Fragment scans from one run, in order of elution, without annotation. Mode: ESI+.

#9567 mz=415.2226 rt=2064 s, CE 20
m/z	Abundance
119.0858	100
135.0791	20

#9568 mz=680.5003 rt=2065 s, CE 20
m/z	Abundance
663.4573	100
664.4604	46
607.3896	17
665.4670	14

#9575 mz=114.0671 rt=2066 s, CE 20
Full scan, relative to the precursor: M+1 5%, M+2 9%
m/z	Abundance
114.0659	100
70.0659	86

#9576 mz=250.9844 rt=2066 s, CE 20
m/z	Abundance
223.9768	100
241.9881	73
196.9653	65

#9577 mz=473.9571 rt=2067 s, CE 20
m/z	Abundance
473.9612	100

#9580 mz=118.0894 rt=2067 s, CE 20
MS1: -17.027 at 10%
m/z	Abundance
72.0815	100
70.0665	20

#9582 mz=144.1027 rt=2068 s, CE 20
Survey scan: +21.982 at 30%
m/z	Abundance
98.0978	100
121.9663	93

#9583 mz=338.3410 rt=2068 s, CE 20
m/z	Abundance
338.3434	100
90.0565	70

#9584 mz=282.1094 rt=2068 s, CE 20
m/z	Abundance
73.0293	100

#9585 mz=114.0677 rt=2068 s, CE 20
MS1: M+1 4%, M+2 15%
m/z	Abundance
114.0666	100
70.0659	91

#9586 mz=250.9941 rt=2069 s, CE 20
m/z	Abundance
223.9760	100
241.9894	85
196.9650	52

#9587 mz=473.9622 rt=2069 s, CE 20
m/z	Abundance
473.9573	100
464.9599	99

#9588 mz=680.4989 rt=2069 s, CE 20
m/z	Abundance
663.4587	100
664.4588	40
607.3941	18
665.4652	12

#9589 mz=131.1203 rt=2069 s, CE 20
m/z	Abundance
86.0976	100
131.1180	31

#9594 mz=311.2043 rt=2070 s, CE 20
m/z	Abundance
91.0551	100
311.2024	32
149.0225	19

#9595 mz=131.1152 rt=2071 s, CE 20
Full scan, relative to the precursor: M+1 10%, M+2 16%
m/z	Abundance
86.0975	100
89.0725	37
131.1185	30

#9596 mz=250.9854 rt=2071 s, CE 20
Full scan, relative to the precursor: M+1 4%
m/z	Abundance
241.9884	100
223.9772	99
196.9656	68
250.9890	48

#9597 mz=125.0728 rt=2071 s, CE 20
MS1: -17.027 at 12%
m/z	Abundance
84.0452	100
125.0707	87

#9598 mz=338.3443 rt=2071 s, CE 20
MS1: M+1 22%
m/z	Abundance
90.0567	100
338.3449	61

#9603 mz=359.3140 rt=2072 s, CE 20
m/z	Abundance
163.0753	100

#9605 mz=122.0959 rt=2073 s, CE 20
m/z	Abundance
122.0965	100

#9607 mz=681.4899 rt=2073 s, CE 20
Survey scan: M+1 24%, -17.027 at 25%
m/z	Abundance
663.4595	100
664.4591	43
607.3951	19
665.4629	14
608.3925	7

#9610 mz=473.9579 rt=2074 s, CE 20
m/z	Abundance
473.9611	100
464.9626	48

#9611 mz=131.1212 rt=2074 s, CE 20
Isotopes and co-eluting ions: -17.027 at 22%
m/z	Abundance
86.0970	100
89.0709	26

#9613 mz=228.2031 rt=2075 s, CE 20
m/z	Abundance
95.0874	100
67.0555	50
109.1034	44
81.0714	38

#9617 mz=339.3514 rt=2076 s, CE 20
m/z	Abundance
90.0565	100
69.0702	50

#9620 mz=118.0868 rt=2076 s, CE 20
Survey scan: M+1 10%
m/z	Abundance
72.0818	100

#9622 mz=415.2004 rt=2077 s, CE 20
m/z	Abundance
119.0854	100
135.0798	21

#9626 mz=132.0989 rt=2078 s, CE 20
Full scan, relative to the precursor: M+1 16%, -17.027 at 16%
m/z	Abundance
86.0974	100

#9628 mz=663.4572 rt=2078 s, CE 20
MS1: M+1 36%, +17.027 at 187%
m/z	Abundance
663.4536	100

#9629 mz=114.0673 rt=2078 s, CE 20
m/z	Abundance
114.0669	100
70.0666	39

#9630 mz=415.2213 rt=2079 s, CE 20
m/z	Abundance
119.0862	100

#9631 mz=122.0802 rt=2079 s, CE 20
m/z	Abundance
122.0972	100

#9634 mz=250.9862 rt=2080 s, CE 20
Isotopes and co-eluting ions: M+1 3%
m/z	Abundance
223.9774	100
241.9873	80
196.9655	64
250.9886	49

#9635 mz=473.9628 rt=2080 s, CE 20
m/z	Abundance
473.9551	100

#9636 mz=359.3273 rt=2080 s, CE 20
m/z	Abundance
163.0743	100

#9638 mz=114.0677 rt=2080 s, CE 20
m/z	Abundance
114.0673	100
70.0662	98

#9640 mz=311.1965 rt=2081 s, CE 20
m/z	Abundance
91.0554	100
149.0214	47

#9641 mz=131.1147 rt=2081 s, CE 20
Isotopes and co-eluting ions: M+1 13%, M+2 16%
m/z	Abundance
86.0982	100

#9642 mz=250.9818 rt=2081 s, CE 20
m/z	Abundance
241.9880	100
223.9767	99
196.9652	73

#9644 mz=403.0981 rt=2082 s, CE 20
m/z	Abundance
403.0957	100

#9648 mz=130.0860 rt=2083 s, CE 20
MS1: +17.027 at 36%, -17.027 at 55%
m/z	Abundance
86.0971	100

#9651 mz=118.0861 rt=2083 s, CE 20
m/z	Abundance
72.0818	100

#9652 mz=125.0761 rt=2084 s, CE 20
m/z	Abundance
125.0713	100

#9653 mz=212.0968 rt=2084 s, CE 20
m/z	Abundance
212.0951	100

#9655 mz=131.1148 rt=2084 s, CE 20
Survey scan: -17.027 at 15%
m/z	Abundance
86.0979	100

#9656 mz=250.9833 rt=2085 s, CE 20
m/z	Abundance
223.9758	100
241.9875	77
196.9643	66
250.9869	35

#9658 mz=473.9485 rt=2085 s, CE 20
m/z	Abundance
464.9655	100

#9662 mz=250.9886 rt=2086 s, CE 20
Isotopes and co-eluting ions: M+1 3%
m/z	Abundance
241.9882	100
223.9770	99
196.9658	50
250.9884	45

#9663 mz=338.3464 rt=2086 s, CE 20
m/z	Abundance
90.0558	100
338.3456	88

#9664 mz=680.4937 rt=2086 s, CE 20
m/z	Abundance
663.4598	100
664.4598	58
607.3968	18
665.4612	12
608.4025	10

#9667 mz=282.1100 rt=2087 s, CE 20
m/z	Abundance
73.0294	100
115.0403	54

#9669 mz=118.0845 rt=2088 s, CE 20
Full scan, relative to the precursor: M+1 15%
m/z	Abundance
72.0818	100

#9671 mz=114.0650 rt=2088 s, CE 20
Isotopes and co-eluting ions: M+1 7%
m/z	Abundance
70.0657	100
114.0678	40

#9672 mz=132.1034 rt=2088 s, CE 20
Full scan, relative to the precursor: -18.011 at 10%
m/z	Abundance
86.0979	100

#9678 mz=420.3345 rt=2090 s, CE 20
m/z	Abundance
171.1367	100

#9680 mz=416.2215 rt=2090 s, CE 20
m/z	Abundance
119.0861	100

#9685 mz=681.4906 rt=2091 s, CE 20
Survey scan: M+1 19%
m/z	Abundance
663.4579	100
664.4617	50
607.3943	27
665.4616	16
608.3995	8

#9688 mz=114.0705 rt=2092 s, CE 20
m/z	Abundance
70.0662	100
114.0669	92

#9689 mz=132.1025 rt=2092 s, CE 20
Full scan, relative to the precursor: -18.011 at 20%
m/z	Abundance
86.0976	100

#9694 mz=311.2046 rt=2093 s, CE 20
m/z	Abundance
91.0558	100
311.2034	60
149.0227	38

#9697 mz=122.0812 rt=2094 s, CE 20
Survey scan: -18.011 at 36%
m/z	Abundance
122.0966	100

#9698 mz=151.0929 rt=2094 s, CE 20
m/z	Abundance
95.0606	100

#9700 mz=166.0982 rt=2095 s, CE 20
m/z	Abundance
124.0865	100

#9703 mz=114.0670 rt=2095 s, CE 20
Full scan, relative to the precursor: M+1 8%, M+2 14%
m/z	Abundance
114.0663	100
70.0661	58

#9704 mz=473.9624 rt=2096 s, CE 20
m/z	Abundance
473.9604	100

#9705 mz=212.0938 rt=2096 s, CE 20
m/z	Abundance
212.0952	100
89.0620	52

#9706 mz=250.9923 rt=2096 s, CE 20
m/z	Abundance
223.9766	100
241.9877	66
196.9655	40

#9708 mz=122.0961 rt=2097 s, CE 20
m/z	Abundance
122.0970	100

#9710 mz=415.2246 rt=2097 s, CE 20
m/z	Abundance
119.0852	100

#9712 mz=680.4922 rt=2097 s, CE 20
m/z	Abundance
663.4554	100
664.4600	53
607.3945	19
665.4629	14
608.3994	10

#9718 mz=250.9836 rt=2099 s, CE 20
m/z	Abundance
223.9770	100
241.9879	66
196.9658	37

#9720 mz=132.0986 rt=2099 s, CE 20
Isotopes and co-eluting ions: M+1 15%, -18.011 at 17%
m/z	Abundance
86.0975	100
89.0721	26

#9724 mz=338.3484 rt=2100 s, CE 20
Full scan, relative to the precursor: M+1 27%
m/z	Abundance
90.0562	100
338.3463	76

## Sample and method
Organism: Homo sapiens
Instrument: Bruker Impact II QqTOF
This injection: method: HILIC; SeQuant ZIC-pHILIC Column; Bruker Impact II QqTOF; material: serum; clinical group: compensated NAFLD-related cirrhosis; chromatography: HILIC; SeQuant ZIC-pHILIC Column
Dataset: Cirrhosis-related metabolomics study
